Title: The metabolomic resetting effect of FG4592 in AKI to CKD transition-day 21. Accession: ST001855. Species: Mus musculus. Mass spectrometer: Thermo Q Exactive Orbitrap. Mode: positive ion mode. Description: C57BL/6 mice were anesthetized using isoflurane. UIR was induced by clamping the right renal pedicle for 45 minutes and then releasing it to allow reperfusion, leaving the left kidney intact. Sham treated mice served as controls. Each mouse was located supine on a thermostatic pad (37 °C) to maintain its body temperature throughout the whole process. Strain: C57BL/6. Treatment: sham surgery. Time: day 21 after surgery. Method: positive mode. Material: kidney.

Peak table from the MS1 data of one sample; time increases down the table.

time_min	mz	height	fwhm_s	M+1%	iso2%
3.16	143.0	1.1e6	7	-	-
3.16	391.3	8.6e5	239	-	-
3.16	160.0	8.2e5	11	-	-
3.16	114.1	7.2e5	17	-	-
3.16	138.1	6.8e5	13	-	-
3.16	317.1	3.2e5	23	-	-
3.16	98.1	3.0e5	18	-	-
3.16	99.0	2.9e5	22	-	-
3.16	174.1	2.4e5	11	-	-
3.16	156.1	2.4e5	21	-	-
3.16	232.0	2.2e5	13	-	-
3.18	156.0	1.2e6	14	-	-
3.18	152.1	3.0e5	13	-	-
3.18	211.1	2.3e5	18	-	-
3.20	264.1	3.6e6	9	12	-
3.20	154.0	1.6e6	7	-	-
3.20	246.1	9.1e5	18	12	-
3.20	182.1	5.3e5	17	-	-
3.20	166.1	5.0e5	9	-	-
3.20	154.0	4.0e5	7	-	-
3.20	196.1	3.9e5	12	-	-
3.20	206.1	3.8e5	9	-	-
3.20	154.0	3.6e5	6	-	-
3.20	142.1	2.8e5	29	-	-
3.20	127.1	2.5e5	9	-	-
3.23	224.1	7.8e5	10	-	-
3.23	249.1	4.1e5	41	-	-
3.23	111.1	3.5e5	57	-	-
3.23	112.1	2.7e5	51	-	-
3.25	171.1	2.0e6	12	-	-
3.25	199.2	1.7e6	26	-	-
3.25	155.0	7.0e5	6	-	-
3.25	206.0	5.1e5	12	-	-
3.25	107.1	4.9e5	13	-	-
3.25	140.1	4.2e5	25	-	-
3.25	153.1	3.7e5	9	-	-
3.25	258.1	3.5e5	12	-	-
3.25	125.1	3.0e5	62	-	-
3.25	121.1	3.0e5	9	-	-
3.25	154.1	2.7e5	35	-	-
3.25	218.1	2.5e5	10	-	-
3.25	162.1	2.4e5	12	-	-
3.28	101.1	2.0e6	19	-	-
3.28	113.0	2.0e6	13	-	-
3.28	160.0	9.6e5	12	-	-
3.28	136.1	8.0e5	10	-	-
3.28	156.0	7.5e5	8	20	28
3.28	151.1	5.4e5	10	-	-
3.28	237.2	4.7e5	12	-	-
3.28	160.1	4.3e5	23	-	-
3.28	196.1	4.1e5	9	-	-
3.28	137.1	3.9e5	10	-	-
3.28	190.1	2.9e5	9	-	-
3.28	155.1	2.3e5	23	-	-
3.28	185.0	2.1e5	53	-	-
3.30	276.1	2.4e6	12	13	-
3.30	128.1	1.4e6	5	6	-
3.30	114.1	6.7e5	18	-	-
3.30	222.1	3.5e5	21	22	-
3.30	99.0	3.2e5	22	-	-
3.30	120.1	3.1e5	109	-	-
3.30	168.1	2.9e5	23	-	-
3.30	187.1	2.8e5	10	-	-
3.30	211.1	2.4e5	29	26	-
3.30	204.1	2.0e5	9	-	-
3.33	123.1	3.5e6	29	-	-
3.33	171.1	2.3e6	12	11	-
3.33	128.1	1.5e6	26	6	-
3.33	183.0	1.2e6	86	-	-
3.33	126.1	1.1e6	15	-	-
3.33	138.1	5.8e5	10	-	-
3.33	166.1	5.6e5	9	-	-
3.33	217.2	5.0e5	68	-	-
3.33	142.1	2.9e5	23	-	-
3.33	229.2	2.2e5	17	-	-
3.33	84.1	2.1e5	18	-	-
3.35	145.0	2.7e6	20	-	-
3.35	127.0	2.2e6	16	15	4
3.35	129.1	1.1e6	26	-	-
3.35	144.1	1.1e6	6	15	-
3.35	144.1	1.0e6	12	15	-
3.35	115.0	6.3e5	23	-	-
3.35	151.1	5.2e5	12	-	-
3.35	169.1	3.4e5	32	-	-
3.35	152.1	3.2e5	7	-	-
3.35	200.2	3.1e5	18	-	-
3.35	128.1	3.0e5	17	-	-
3.35	215.2	2.1e5	12	-	-
3.35	162.1	2.1e5	39	-	-
3.38	120.1	3.8e5	13	-	-
3.38	221.2	2.7e5	21	-	-
3.40	144.1	1.2e6	32	14	-
3.40	151.1	5.3e5	6	-	-
3.40	158.1	4.4e5	23	-	-
3.40	187.1	3.3e5	13	-	-
3.43	224.1	1.1e6	9	17	-
3.43	153.0	8.7e5	12	-	-
3.43	160.0	7.9e5	7	-	-
3.43	119.1	5.6e5	19	-	-
3.43	107.1	4.9e5	23	-	-
3.43	99.1	4.7e5	12	-	-
3.43	120.1	4.0e5	6	-	-
3.43	140.0	3.2e5	32	-	-
3.43	344.0	2.4e5	7	-	-
3.43	114.0	2.4e5	9	-	-
3.43	194.1	2.2e5	17	-	-
3.45	205.1	3.0e6	39	14	-
3.45	245.1	1.3e6	7	-	-
3.45	132.0	5.9e5	9	-	-
3.45	160.1	4.9e5	9	-	-
3.45	237.2	4.7e5	16	-	-
3.45	137.1	3.9e5	4	-	-
3.45	135.1	2.9e5	72	-	-
3.45	213.1	2.4e5	9	-	-
3.45	174.1	2.4e5	23	-	-
3.47	136.1	1.4e6	6	-	-
3.47	133.1	1.1e6	7	-	-
3.47	138.1	5.7e5	12	-	-
3.47	153.1	3.7e5	10	-	-
3.47	148.1	2.5e5	32	-	-
3.47	155.1	2.3e5	22	-	-
3.47	200.2	2.2e5	14	-	-
3.50	145.1	2.4e6	7	-	-
3.50	113.0	2.4e6	6	-	-
3.50	133.1	1.3e6	9	-	-
3.50	151.1	5.5e5	6	-	-
3.50	137.0	3.0e5	7	-	-
3.50	147.1	2.7e5	11	-	-
3.50	179.1	2.3e5	14	-	-
3.50	117.1	2.1e5	23	-	-
3.52	224.1	9.7e5	40	15	-
3.52	307.1	8.3e5	7	-	-
3.52	327.0	6.7e5	10	-	-
3.52	230.1	4.8e5	9	-	-
3.52	436.3	2.9e5	50	25	-
3.52	307.6	2.1e5	7	-	-
3.55	190.1	4.4e5	6	-	-
3.55	119.1	3.9e5	16	-	-
3.55	156.1	2.2e5	11	-	-
3.57	153.0	6.3e5	22	-	-
3.57	154.0	4.8e5	23	-	-
3.57	99.1	4.7e5	9	-	-
3.57	137.1	3.5e5	13	-	-
3.57	163.0	3.0e5	66	-	-
3.59	145.0	2.4e6	10	-	-
3.59	127.0	2.4e6	10	14	-
3.59	147.0	1.4e6	7	18	-
3.59	126.1	8.8e5	6	-	-
3.59	196.1	6.8e5	7	-	-
3.59	153.1	6.0e5	21	-	-
3.59	478.1	5.8e5	25	16	-
3.59	160.1	4.8e5	12	-	-
3.59	140.1	3.8e5	18	-	-
3.59	88.1	3.0e5	59	-	-
3.59	200.2	2.6e5	21	-	-
3.62	160.0	8.3e5	9	-	-
3.62	114.1	6.6e5	29	-	-
3.62	169.1	3.7e5	32	-	-
3.62	213.1	3.7e5	12	-	-
3.62	152.1	3.4e5	32	-	-
3.64	147.0	2.1e6	7	11	-
3.64	128.1	1.4e6	10	-	-
3.64	119.1	1.4e6	4	-	-
3.64	104.1	1.3e6	19	-	-
3.64	143.0	1.0e6	54	-	-
3.64	144.1	1.0e6	15	-	-
3.64	137.1	1.0e6	7	-	-
3.64	156.0	9.9e5	28	14	-
3.64	166.1	9.5e5	7	-	-
3.64	221.1	5.3e5	36	-	-
3.64	217.2	4.7e5	19	-	-
3.64	121.1	4.3e5	26	-	-
3.64	153.1	4.2e5	9	-	-
3.64	221.2	3.6e5	28	-	-
3.64	99.0	3.3e5	16	-	-
3.64	98.1	3.0e5	22	-	-
3.64	460.2	2.9e5	9	-	-
3.67	123.1	2.9e6	7	-	-
3.67	140.0	3.9e5	18	-	-
3.67	152.1	2.4e5	6	-	-
3.67	156.1	2.2e5	9	-	-
3.67	172.2	2.1e5	9	-	-
3.69	160.0	8.2e5	9	20	22
3.69	87.1	6.8e5	10	-	-
3.69	140.1	3.7e5	19	-	-
3.69	115.1	2.7e5	16	-	-
3.69	85.0	2.5e5	135	-	-
3.69	411.3	2.3e5	10	-	-
3.72	205.1	2.9e6	13	-	-
3.72	199.2	1.9e6	48	-	-
3.72	138.1	5.9e5	19	-	-
3.72	237.2	5.0e5	19	-	-
3.72	182.0	4.7e5	9	-	-
3.72	213.1	3.3e5	10	-	-
3.72	193.1	2.7e5	7	-	-
3.72	133.1	2.1e5	10	-	-
3.74	144.1	9.2e5	4	16	-
3.74	226.1	2.1e5	9	-	-
3.77	123.1	2.6e6	7	-	-
3.77	127.0	2.2e6	13	-	-
